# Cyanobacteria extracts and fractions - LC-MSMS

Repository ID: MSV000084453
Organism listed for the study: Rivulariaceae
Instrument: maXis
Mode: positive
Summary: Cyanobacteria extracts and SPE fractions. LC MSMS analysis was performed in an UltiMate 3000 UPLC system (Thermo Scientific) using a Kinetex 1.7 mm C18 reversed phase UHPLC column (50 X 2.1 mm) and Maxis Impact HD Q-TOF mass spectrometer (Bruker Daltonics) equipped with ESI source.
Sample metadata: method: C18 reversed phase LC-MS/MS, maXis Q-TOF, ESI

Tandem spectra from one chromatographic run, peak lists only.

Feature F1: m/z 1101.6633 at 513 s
{"productMz": [142.990, 313.264, 315.263, 337.269, 352.797, 576.512, 629.415, 630.415, 797.516, 821.411, 1099.715, 1101.662],
 "intensity": [1, 1, 1, 1, 1, 1, 1, 1, 1, 2, 1, 100]}

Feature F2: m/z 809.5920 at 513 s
{"productMz": [179.156, 188.032, 206.046, 257.211, 258.214, 274.238, 294.265, 390.326, 408.341, 480.289, 481.299, 550.498, 568.509, 586.518, 613.405, 791.580, 792.586, 809.599],
 "intensity": [19, 21, 100, 64, 18, 43, 33, 19, 14, 25, 18, 23, 39, 23, 15, 68, 29, 19]}

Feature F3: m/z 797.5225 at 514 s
{"productMz": [86.063, 104.076, 132.074, 133.078, 162.052, 178.085, 184.867, 226.937, 284.804, 472.361, 473.360, 517.276, 518.273, 521.306, 629.419, 630.419, 631.417, 797.521],
 "intensity": [4, 90, 35, 3, 4, 7, 4, 3, 4, 6, 4, 16, 4, 7, 35, 14, 4, 100]}

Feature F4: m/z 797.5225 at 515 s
{"productMz": [104.076, 105.082, 119.055, 132.074, 133.079, 178.085, 226.931, 281.040, 284.797, 297.165, 333.232, 472.350, 517.276, 544.360, 629.416, 630.414, 631.431, 797.521],
 "intensity": [100, 2, 2, 30, 2, 8, 4, 2, 4, 2, 2, 3, 3, 4, 46, 14, 5, 25]}

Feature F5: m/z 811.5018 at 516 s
{"productMz": [95.053, 206.046, 257.211, 274.239, 294.264, 390.330, 480.292, 483.252, 484.259, 550.498, 568.506, 583.283, 584.288, 635.459, 791.586, 792.578, 809.596, 811.502],
 "intensity": [3, 27, 8, 4, 5, 3, 7, 17, 3, 3, 6, 11, 6, 7, 8, 5, 3, 100]}

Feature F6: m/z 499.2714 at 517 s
{"productMz": [90.943, 158.939, 162.883, 184.866, 252.854, 284.800, 357.193, 497.272, 499.272],
 "intensity": [2, 3, 5, 12, 2, 5, 2, 2, 100]}

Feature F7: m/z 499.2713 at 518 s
{"productMz": [90.942, 184.868, 190.881, 226.934, 227.017, 284.800, 346.782, 497.372, 499.270],
 "intensity": [3, 30, 3, 4, 3, 5, 8, 3, 100]}

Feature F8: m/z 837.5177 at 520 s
{"productMz": [184.868, 216.905, 226.935, 252.858, 284.802, 286.800, 342.759, 509.269, 510.270, 546.637, 583.289, 584.292, 585.288, 661.489, 662.476, 663.485, 703.493, 837.517],
 "intensity": [1, 1, 1, 1, 2, 1, 1, 9, 2, 1, 11, 5, 1, 4, 2, 1, 1, 100]}

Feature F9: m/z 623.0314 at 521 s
{"productMz": [269.922, 289.929, 329.947, 331.943, 351.948, 353.945, 393.964, 413.970, 415.968, 455.983, 457.976, 475.988, 477.986, 478.986, 540.004, 541.006, 558.015, 623.033],
 "intensity": [5, 7, 5, 12, 7, 5, 21, 12, 13, 19, 5, 23, 32, 4, 82, 9, 34, 100]}

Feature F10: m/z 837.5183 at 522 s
{"productMz": [90.943, 184.867, 200.931, 226.936, 284.798, 339.188, 342.763, 509.274, 510.271, 546.640, 583.283, 584.292, 661.470, 771.485, 776.560, 781.176, 834.642, 837.516],
 "intensity": [4, 9, 5, 7, 8, 4, 4, 8, 4, 4, 19, 8, 3, 7, 3, 4, 5, 100]}

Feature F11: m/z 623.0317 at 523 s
{"productMz": [289.930, 331.944, 351.951, 353.946, 373.957, 393.963, 413.969, 415.966, 455.986, 457.979, 475.990, 477.984, 540.003, 541.008, 558.015, 623.032],
 "intensity": [7, 10, 8, 4, 4, 19, 10, 10, 18, 6, 20, 37, 91, 9, 31, 100]}

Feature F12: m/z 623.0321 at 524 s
{"productMz": [269.922, 287.935, 289.929, 290.915, 331.944, 351.951, 373.955, 393.963, 413.970, 415.965, 455.982, 457.979, 475.990, 477.984, 540.003, 541.007, 558.014, 623.031],
 "intensity": [5, 4, 6, 4, 10, 7, 4, 19, 13, 11, 18, 8, 17, 34, 89, 10, 29, 100]}

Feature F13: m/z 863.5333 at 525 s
{"productMz": [190.879, 226.933, 252.859, 284.805, 342.759, 504.667, 535.286, 536.289, 539.286, 546.629, 583.289, 584.287, 631.440, 655.430, 656.441, 687.501, 688.493, 863.531],
 "intensity": [4, 6, 3, 7, 3, 2, 14, 6, 3, 2, 13, 2, 2, 3, 2, 7, 3, 100]}

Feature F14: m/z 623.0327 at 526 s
{"productMz": [287.935, 289.929, 331.944, 351.951, 353.945, 393.964, 395.957, 413.972, 415.965, 455.983, 457.979, 475.988, 477.986, 540.004, 541.009, 558.015, 620.450, 623.031],
 "intensity": [4, 5, 8, 6, 5, 17, 6, 10, 11, 16, 5, 21, 30, 87, 9, 28, 6, 100]}

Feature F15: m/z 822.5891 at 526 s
{"productMz": [90.943, 184.867, 216.902, 220.063, 226.936, 284.804, 435.268, 507.272, 627.424, 645.489, 655.442, 763.515, 764.515, 765.523, 805.599, 819.513, 820.517, 822.589],
 "intensity": [6, 6, 6, 27, 5, 5, 10, 7, 5, 6, 6, 100, 62, 17, 9, 7, 5, 16]}

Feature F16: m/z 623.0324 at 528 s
{"productMz": [269.922, 289.930, 290.913, 331.944, 333.937, 351.949, 393.964, 413.967, 415.966, 455.982, 457.976, 475.989, 477.985, 478.976, 540.004, 541.008, 558.016, 623.032],
 "intensity": [4, 5, 4, 12, 5, 9, 22, 14, 12, 17, 5, 20, 30, 4, 92, 12, 24, 100]}

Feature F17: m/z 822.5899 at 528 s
{"productMz": [184.869, 190.883, 220.062, 226.929, 257.211, 284.799, 285.800, 409.247, 413.283, 435.266, 507.266, 508.271, 627.425, 763.515, 764.518, 765.522, 805.598, 822.595],
 "intensity": [5, 4, 26, 4, 6, 4, 4, 3, 4, 12, 6, 8, 6, 100, 66, 13, 4, 11]}

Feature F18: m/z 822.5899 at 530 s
{"productMz": [90.942, 220.063, 226.929, 238.072, 284.805, 311.248, 409.255, 435.269, 507.267, 586.518, 657.448, 663.493, 763.517, 764.521, 765.516, 805.606, 806.601, 822.591],
 "intensity": [4, 21, 4, 4, 4, 4, 5, 8, 7, 4, 7, 4, 100, 63, 11, 5, 6, 11]}

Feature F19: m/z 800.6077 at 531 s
{"productMz": [104.076, 105.079, 132.075, 133.077, 158.940, 178.086, 472.358, 541.116, 544.360, 800.607],
 "intensity": [19, 2, 9, 1, 1, 2, 1, 1, 1, 100]}

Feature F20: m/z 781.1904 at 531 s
{"productMz": [223.049, 224.042, 226.026, 299.049, 342.765, 352.790, 355.058, 356.060, 357.059, 359.027, 360.024, 361.014, 371.088, 372.091, 373.084, 431.090, 559.432, 781.192],
 "intensity": [2, 2, 2, 4, 2, 2, 3, 5, 7, 2, 2, 2, 3, 2, 2, 2, 6, 100]}

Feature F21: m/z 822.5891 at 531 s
{"productMz": [220.064, 238.078, 311.246, 353.789, 435.266, 507.262, 508.275, 657.449, 663.497, 664.503, 681.451, 682.447, 683.477, 763.514, 764.520, 765.523, 805.591, 822.594],
 "intensity": [11, 4, 3, 3, 8, 5, 5, 26, 6, 4, 17, 10, 4, 100, 46, 20, 5, 9]}

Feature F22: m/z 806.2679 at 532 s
{"productMz": [104.076, 132.074, 206.044, 257.219, 284.800, 355.059, 467.102, 541.122, 542.119, 543.115, 553.210, 635.407, 681.450, 791.585, 801.618, 802.613, 803.617, 804.614],
 "intensity": [16, 9, 5, 2, 3, 3, 3, 6, 4, 2, 3, 4, 6, 3, 3, 100, 39, 9]}

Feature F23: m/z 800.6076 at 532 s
{"productMz": [104.076, 105.079, 132.074, 133.078, 178.085, 472.358, 544.362, 634.408, 657.456, 800.607],
 "intensity": [18, 1, 10, 1, 2, 1, 1, 1, 2, 100]}

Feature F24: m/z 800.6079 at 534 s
{"productMz": [104.076, 105.079, 132.075, 133.077, 178.085, 472.362, 544.359, 634.406, 657.450, 658.449, 800.608],
 "intensity": [20, 1, 9, 1, 2, 1, 1, 1, 2, 1, 100]}

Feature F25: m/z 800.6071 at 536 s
{"productMz": [104.076, 105.080, 132.075, 133.076, 178.085, 284.805, 544.361, 545.366, 634.410, 635.412, 800.607],
 "intensity": [23, 1, 9, 1, 2, 1, 1, 1, 2, 1, 100]}

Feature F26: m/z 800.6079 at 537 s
{"productMz": [72.992, 86.062, 104.076, 105.080, 132.074, 133.077, 178.084, 472.359, 544.355, 634.408, 635.409, 800.607],
 "intensity": [1, 1, 20, 1, 8, 1, 2, 1, 1, 4, 1, 100]}

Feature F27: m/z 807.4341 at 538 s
{"productMz": [178.097, 190.881, 206.047, 257.214, 270.967, 299.184, 342.766, 381.047, 553.201, 554.201, 581.237, 582.239, 635.410, 636.415, 803.625, 804.622, 805.619, 807.433],
 "intensity": [2, 2, 3, 2, 2, 2, 2, 2, 11, 3, 11, 7, 2, 4, 11, 8, 2, 100]}

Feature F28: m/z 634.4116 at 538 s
{"productMz": [158.941, 184.869, 226.934, 284.799, 332.215, 339.151, 352.790, 362.166, 362.921, 394.189, 398.741, 404.175, 431.236, 437.190, 634.410],
 "intensity": [4, 3, 2, 3, 2, 2, 2, 2, 2, 11, 2, 3, 2, 2, 100]}

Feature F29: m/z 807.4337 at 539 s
{"productMz": [162.883, 270.974, 271.151, 274.244, 284.802, 329.013, 342.761, 553.208, 554.200, 555.214, 581.234, 582.237, 583.232, 635.397, 636.415, 803.617, 804.614, 807.433],
 "intensity": [1, 2, 2, 2, 2, 1, 2, 12, 2, 2, 16, 3, 1, 1, 2, 5, 2, 100]}

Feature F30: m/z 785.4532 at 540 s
{"productMz": [284.801, 323.207, 324.216, 351.241, 549.235, 559.432, 560.434, 561.440, 577.265, 578.271, 601.447, 614.441, 782.188, 783.187, 785.453],
 "intensity": [2, 10, 2, 8, 7, 100, 43, 8, 6, 2, 2, 4, 3, 2, 21]}

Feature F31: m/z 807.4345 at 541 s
{"productMz": [80.914, 104.075, 132.074, 216.904, 257.214, 270.968, 553.203, 554.209, 555.200, 581.237, 582.238, 583.233, 635.414, 683.469, 684.465, 803.621, 804.635, 807.433],
 "intensity": [1, 1, 1, 1, 1, 1, 9, 3, 1, 13, 4, 1, 1, 2, 1, 3, 2, 100]}

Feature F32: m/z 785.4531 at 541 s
{"productMz": [323.206, 324.203, 351.241, 549.232, 559.432, 560.437, 561.441, 577.265, 601.447, 783.186, 785.451],
 "intensity": [8, 2, 4, 6, 100, 35, 8, 3, 3, 2, 20]}

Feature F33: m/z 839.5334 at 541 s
{"productMz": [199.001, 313.260, 423.267, 483.294, 484.296, 511.285, 512.288, 555.303, 583.289, 584.293, 585.299, 663.497, 664.498, 665.507, 839.532],
 "intensity": [1, 1, 1, 1, 1, 12, 2, 1, 7, 3, 1, 4, 1, 1, 100]}

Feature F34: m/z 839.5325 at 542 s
{"productMz": [313.260, 314.265, 351.218, 407.253, 483.291, 511.284, 512.287, 513.295, 555.290, 583.287, 584.292, 663.497, 664.498, 705.513, 839.533],
 "intensity": [1, 1, 1, 1, 2, 11, 3, 1, 1, 9, 3, 4, 1, 1, 100]}

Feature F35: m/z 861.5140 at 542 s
{"productMz": [220.982, 279.028, 301.199, 373.203, 425.254, 515.255, 533.269, 534.270, 605.270, 606.272, 607.272, 635.467, 636.468, 637.462, 799.531, 807.427, 843.488, 861.516],
 "intensity": [1, 1, 2, 3, 1, 1, 11, 3, 7, 5, 1, 4, 2, 1, 1, 2, 1, 100]}

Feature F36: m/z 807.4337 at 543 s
{"productMz": [158.941, 206.042, 270.975, 271.153, 299.178, 318.780, 329.021, 553.205, 554.205, 581.237, 582.237, 583.240, 644.473, 683.470, 791.604, 803.607, 804.620, 807.433],
 "intensity": [1, 1, 2, 2, 1, 1, 1, 8, 3, 18, 4, 1, 1, 2, 1, 5, 4, 100]}

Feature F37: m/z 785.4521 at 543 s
{"productMz": [230.974, 283.214, 323.207, 351.241, 352.246, 549.225, 559.364, 559.432, 560.439, 561.444, 622.470, 782.191, 783.184, 785.455],
 "intensity": [4, 3, 7, 7, 2, 6, 3, 100, 34, 4, 3, 4, 5, 17]}

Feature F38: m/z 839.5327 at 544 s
{"productMz": [199.001, 313.261, 314.265, 351.220, 483.289, 511.285, 512.288, 555.294, 583.287, 584.288, 585.293, 663.499, 664.501, 665.498, 705.504, 839.533],
 "intensity": [1, 1, 1, 1, 1, 12, 4, 1, 10, 4, 1, 5, 2, 1, 1, 100]}

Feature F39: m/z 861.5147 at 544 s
{"productMz": [190.879, 226.934, 279.033, 284.802, 325.226, 373.202, 533.270, 534.280, 535.279, 583.283, 605.269, 606.274, 607.273, 635.467, 636.464, 807.437, 844.504, 861.514],
 "intensity": [2, 2, 2, 2, 2, 2, 14, 4, 2, 3, 8, 3, 2, 6, 2, 4, 2, 100]}

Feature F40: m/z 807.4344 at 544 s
{"productMz": [104.076, 200.929, 226.937, 257.212, 270.975, 284.797, 553.207, 554.208, 555.204, 581.235, 582.236, 644.441, 803.607, 804.624, 807.433],
 "intensity": [2, 2, 1, 1, 2, 2, 11, 3, 1, 10, 4, 2, 6, 2, 100]}

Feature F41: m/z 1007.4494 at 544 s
{"productMz": [511.288, 583.291, 807.439, 808.435, 810.443, 839.532, 840.533, 841.538, 990.358, 1004.250],
 "intensity": [8, 11, 12, 5, 4, 100, 64, 20, 5, 7]}

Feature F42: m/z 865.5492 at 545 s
{"productMz": [190.881, 509.308, 533.254, 537.303, 538.305, 583.286, 584.289, 592.268, 593.275, 636.464, 689.512, 690.514, 807.438, 808.438, 861.523, 862.516, 863.538, 865.550],
 "intensity": [1, 2, 16, 11, 4, 8, 3, 13, 28, 1, 3, 3, 3, 2, 2, 6, 2, 100]}

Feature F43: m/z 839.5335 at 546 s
{"productMz": [107.934, 158.944, 184.863, 206.872, 216.908, 311.223, 339.276, 483.290, 497.825, 511.286, 512.285, 513.297, 583.280, 584.299, 663.489, 735.478, 798.095, 839.533],
 "intensity": [3, 2, 2, 2, 2, 6, 3, 3, 2, 15, 3, 2, 9, 5, 3, 2, 2, 100]}

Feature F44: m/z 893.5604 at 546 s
{"productMz": [226.932, 538.227, 539.241, 540.243, 541.249, 542.243, 570.249, 583.232, 584.227, 614.243, 615.259, 616.258, 763.514, 822.586, 893.559],
 "intensity": [5, 4, 100, 38, 6, 2, 3, 4, 2, 4, 26, 13, 10, 4, 31]}

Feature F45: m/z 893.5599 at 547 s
{"productMz": [216.905, 226.934, 539.240, 540.243, 541.244, 542.255, 570.268, 583.227, 585.241, 614.254, 615.258, 616.261, 659.491, 763.520, 764.519, 893.561],
 "intensity": [5, 2, 100, 44, 7, 3, 2, 4, 2, 4, 24, 10, 2, 8, 4, 34]}

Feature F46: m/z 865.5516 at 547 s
{"productMz": [64.938, 158.942, 190.881, 284.799, 519.282, 533.255, 539.287, 583.302, 592.267, 593.149, 593.274, 807.437, 808.425, 861.525, 862.513, 863.512, 863.594, 865.547],
 "intensity": [2, 3, 4, 3, 2, 43, 2, 2, 35, 2, 100, 3, 2, 2, 11, 6, 3, 22]}

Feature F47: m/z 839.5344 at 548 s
{"productMz": [216.904, 226.933, 355.056, 511.282, 512.295, 583.290, 584.292, 667.539, 775.540, 837.057, 839.531],
 "intensity": [5, 6, 6, 19, 8, 6, 8, 5, 7, 5, 100]}

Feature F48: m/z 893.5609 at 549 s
{"productMz": [284.803, 538.237, 539.240, 540.244, 541.245, 583.241, 614.252, 615.261, 616.258, 763.515, 764.520, 893.559],
 "intensity": [2, 3, 100, 42, 7, 4, 4, 19, 10, 8, 4, 30]}

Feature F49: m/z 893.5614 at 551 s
{"productMz": [538.231, 539.240, 540.244, 541.244, 583.236, 614.249, 615.259, 616.260, 617.271, 764.517, 822.582, 893.559],
 "intensity": [2, 100, 41, 5, 3, 5, 20, 7, 3, 3, 2, 31]}

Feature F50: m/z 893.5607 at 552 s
{"productMz": [539.241, 540.244, 541.247, 542.243, 583.217, 615.259, 616.260, 763.524, 764.524, 893.565],
 "intensity": [100, 38, 5, 2, 2, 20, 11, 5, 3, 30]}

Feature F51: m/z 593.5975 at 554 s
{"productMz": [90.944, 282.264, 309.314, 310.298, 311.303, 327.323, 328.331, 338.332, 355.176, 591.380, 593.598],
 "intensity": [4, 2, 19, 100, 18, 24, 6, 3, 3, 2, 6]}

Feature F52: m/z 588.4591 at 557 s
{"productMz": [80.914, 90.945, 137.027, 158.936, 184.866, 200.930, 216.899, 310.298, 327.331, 348.243, 350.984, 479.943, 543.234, 585.524, 588.458],
 "intensity": [3, 2, 2, 2, 3, 3, 2, 6, 2, 8, 1, 1, 2, 2, 100]}

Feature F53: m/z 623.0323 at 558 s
{"productMz": [287.936, 289.929, 331.943, 351.947, 373.952, 393.961, 413.968, 415.970, 455.983, 475.991, 477.986, 478.981, 540.002, 541.010, 558.015, 623.032],
 "intensity": [4, 4, 11, 5, 6, 18, 12, 10, 15, 16, 29, 4, 85, 5, 29, 100]}

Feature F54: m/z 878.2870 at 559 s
{"productMz": [359.048, 433.068, 467.105, 534.257, 535.255, 536.253, 541.120, 542.117, 594.276, 595.278, 596.287, 763.510, 809.451, 810.442, 873.592, 874.588, 875.588, 876.600],
 "intensity": [12, 21, 11, 15, 9, 9, 20, 14, 24, 42, 27, 9, 23, 10, 7, 100, 17, 8]}

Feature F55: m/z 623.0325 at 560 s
{"productMz": [289.930, 309.940, 331.944, 351.950, 353.948, 393.963, 395.961, 413.970, 415.964, 455.982, 457.979, 475.989, 477.983, 478.986, 540.004, 541.006, 558.015, 623.033],
 "intensity": [6, 5, 10, 7, 5, 18, 7, 13, 8, 15, 6, 17, 36, 4, 74, 13, 27, 100]}

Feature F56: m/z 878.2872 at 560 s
{"productMz": [80.916, 359.058, 437.207, 533.244, 535.256, 536.260, 593.263, 594.277, 595.281, 596.289, 763.519, 764.511, 809.449, 810.453, 874.585, 875.465, 875.587, 876.575],
 "intensity": [5, 6, 5, 5, 7, 13, 7, 36, 41, 26, 12, 5, 32, 16, 100, 6, 40, 6]}

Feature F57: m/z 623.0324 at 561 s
{"productMz": [269.919, 289.932, 329.948, 331.945, 351.954, 371.958, 373.952, 393.965, 413.971, 415.970, 455.983, 475.991, 477.986, 478.989, 540.004, 541.007, 558.015, 623.033],
 "intensity": [4, 5, 6, 6, 6, 4, 4, 15, 5, 13, 17, 15, 30, 5, 90, 10, 28, 100]}

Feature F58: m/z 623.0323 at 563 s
{"productMz": [289.929, 290.916, 329.947, 331.944, 333.940, 351.947, 393.964, 413.971, 415.967, 455.980, 457.982, 475.990, 477.985, 478.980, 540.004, 541.009, 558.015, 623.033],
 "intensity": [4, 4, 5, 13, 5, 5, 20, 14, 9, 18, 5, 16, 28, 6, 75, 11, 25, 100]}

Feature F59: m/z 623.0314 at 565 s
{"productMz": [125.963, 291.926, 329.948, 331.942, 351.952, 373.953, 393.964, 413.972, 415.967, 455.983, 457.974, 475.990, 477.987, 478.988, 540.004, 541.003, 558.014, 623.032],
 "intensity": [6, 6, 5, 8, 8, 5, 22, 11, 13, 13, 5, 20, 30, 5, 92, 8, 25, 100]}

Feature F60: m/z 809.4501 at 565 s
{"productMz": [123.014, 218.905, 270.979, 342.759, 553.206, 554.207, 583.251, 584.254, 585.253, 809.448],
 "intensity": [1, 1, 2, 1, 8, 2, 9, 4, 2, 100]}

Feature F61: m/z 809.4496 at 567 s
{"productMz": [184.868, 202.033, 216.905, 226.931, 271.144, 551.532, 553.205, 554.206, 555.210, 577.262, 583.251, 584.254, 585.254, 751.522, 807.474, 809.449],
 "intensity": [1, 1, 1, 1, 1, 1, 7, 1, 1, 1, 11, 4, 1, 1, 1, 100]}

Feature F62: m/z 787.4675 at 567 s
{"productMz": [90.944, 200.933, 216.902, 316.965, 323.209, 324.213, 335.252, 353.258, 549.235, 561.448, 562.452, 563.459, 564.453, 579.279, 603.450, 784.195, 785.183, 787.468],
 "intensity": [4, 2, 4, 2, 13, 3, 2, 5, 9, 100, 40, 5, 3, 4, 2, 4, 2, 21]}

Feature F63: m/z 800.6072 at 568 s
{"productMz": [86.062, 104.076, 105.078, 132.075, 178.086, 184.866, 226.930, 355.063, 472.357, 545.364, 756.628, 797.739, 800.606],
 "intensity": [1, 14, 2, 8, 2, 1, 2, 1, 1, 1, 1, 1, 100]}

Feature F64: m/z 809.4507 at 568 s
{"productMz": [200.933, 216.906, 226.931, 270.977, 329.017, 534.253, 553.203, 554.214, 555.217, 583.247, 584.257, 585.251, 680.493, 809.450],
 "intensity": [1, 2, 1, 2, 2, 1, 10, 1, 1, 13, 4, 2, 1, 100]}

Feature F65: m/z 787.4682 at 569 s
{"productMz": [79.096, 90.944, 216.900, 283.212, 323.206, 324.211, 353.261, 549.228, 549.809, 561.447, 562.452, 563.441, 579.280, 619.400, 784.199, 785.188, 785.546, 787.468],
 "intensity": [4, 3, 2, 3, 9, 2, 5, 6, 2, 100, 34, 3, 7, 2, 2, 4, 3, 22]}

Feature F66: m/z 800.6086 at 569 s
{"productMz": [104.076, 132.075, 225.865, 226.934, 299.045, 343.206, 353.787, 359.019, 541.110, 544.363, 562.392, 633.298, 636.438, 637.433, 800.608],
 "intensity": [15, 6, 1, 2, 1, 1, 1, 1, 1, 1, 2, 1, 1, 1, 100]}

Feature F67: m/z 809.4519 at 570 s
{"productMz": [158.942, 270.973, 301.199, 553.203, 554.212, 559.129, 561.558, 578.424, 583.253, 584.253, 765.852, 809.449],
 "intensity": [1, 1, 1, 9, 4, 1, 1, 1, 15, 3, 1, 100]}

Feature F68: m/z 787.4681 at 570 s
{"productMz": [216.903, 218.897, 226.936, 230.972, 280.883, 313.256, 323.208, 353.253, 549.225, 550.245, 561.449, 562.449, 563.445, 579.273, 603.456, 784.177, 785.193, 787.469],
 "intensity": [4, 3, 6, 4, 4, 3, 10, 5, 11, 4, 100, 48, 5, 4, 3, 3, 3, 16]}

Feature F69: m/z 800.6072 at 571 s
{"productMz": [104.076, 132.075, 133.077, 178.084, 225.023, 226.935, 355.071, 452.853, 514.991, 544.370, 797.528, 800.608],
 "intensity": [16, 8, 1, 1, 1, 1, 1, 1, 1, 1, 1, 100]}

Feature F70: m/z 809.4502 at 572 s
{"productMz": [185.102, 200.931, 216.904, 226.933, 284.959, 322.962, 553.205, 554.206, 555.191, 583.253, 584.255, 686.461, 809.448],
 "intensity": [1, 2, 2, 2, 2, 2, 9, 3, 2, 10, 5, 2, 100]}

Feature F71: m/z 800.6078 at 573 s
{"productMz": [104.076, 105.079, 132.074, 133.077, 158.940, 167.037, 170.006, 178.083, 184.864, 216.907, 223.039, 226.933, 285.022, 356.062, 472.357, 593.381, 636.423, 800.608],
 "intensity": [18, 2, 9, 1, 2, 1, 1, 2, 2, 1, 1, 5, 1, 1, 1, 1, 1, 100]}

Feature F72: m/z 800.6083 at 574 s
{"productMz": [104.075, 132.074, 158.939, 178.090, 216.902, 223.046, 226.935, 243.924, 297.073, 299.060, 301.056, 357.077, 472.360, 544.385, 636.413, 672.479, 797.640, 800.610],
 "intensity": [11, 6, 3, 3, 2, 1, 3, 1, 1, 1, 1, 1, 1, 1, 1, 1, 1, 100]}

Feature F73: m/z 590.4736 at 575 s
{"productMz": [90.943, 132.958, 158.938, 184.865, 216.902, 226.933, 253.860, 285.001, 310.312, 311.301, 334.236, 348.239, 379.174, 455.318, 587.547, 588.547, 590.477],
 "intensity": [8, 4, 13, 4, 13, 7, 3, 3, 5, 5, 4, 8, 4, 4, 49, 22, 100]}

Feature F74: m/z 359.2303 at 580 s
{"productMz": [90.944, 156.967, 158.941, 177.066, 204.907, 357.163, 359.232],
 "intensity": [15, 6, 10, 9, 5, 6, 100]}
